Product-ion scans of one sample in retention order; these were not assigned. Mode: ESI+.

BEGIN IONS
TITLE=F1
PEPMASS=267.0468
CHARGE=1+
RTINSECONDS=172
86.0964 10
221.0604 102
222.0640 27
223.0557 999
267.0462 279
END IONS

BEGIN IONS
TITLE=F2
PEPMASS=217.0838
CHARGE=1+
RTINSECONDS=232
80.9482 209
134.6422 59
162.7585 53
192.6006 56
211.6693 66
217.0840 999
END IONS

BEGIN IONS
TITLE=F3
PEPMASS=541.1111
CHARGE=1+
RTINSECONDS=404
91.0574 194
93.0685 142
155.0789 145
167.7949 164
169.0520 206
171.8246 148
300.0619 411
301.0604 761
302.0593 999
303.0586 581
304.0624 195
374.1804 153
END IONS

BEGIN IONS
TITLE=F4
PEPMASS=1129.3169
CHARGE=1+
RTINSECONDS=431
91.0575 940
149.0451 255
167.0557 646
221.0852 207
225.0432 678
239.0955 884
240.0968 206
285.0105 412
299.0621 999
300.0628 322
355.0706 697
356.0711 349
359.0291 680
429.0891 319
END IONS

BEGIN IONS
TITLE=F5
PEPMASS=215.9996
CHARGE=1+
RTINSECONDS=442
87.9772 999
101.0599 33
123.0810 32
173.9889 685
175.0340 56
END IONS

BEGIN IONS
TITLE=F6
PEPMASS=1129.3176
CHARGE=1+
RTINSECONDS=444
91.0575 877
167.0557 545
221.0846 260
225.0433 586
239.0955 882
240.0961 235
285.0099 351
299.0619 999
300.0628 299
355.0700 619
356.0716 324
359.0294 621
360.0287 281
429.0905 304
END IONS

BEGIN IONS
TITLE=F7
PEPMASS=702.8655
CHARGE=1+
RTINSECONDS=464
90.9769 338
149.8205 38
158.9643 465
165.0660 34
216.9232 35
226.9520 999
226.9747 54
256.8258 41
264.8478 41
294.9385 49
362.9277 250
430.9135 39
482.7287 37
536.4308 47
END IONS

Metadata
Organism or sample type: Bacillus subtilis
MS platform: Q Exactive
Title: Bacillus-Fungus interaction IV
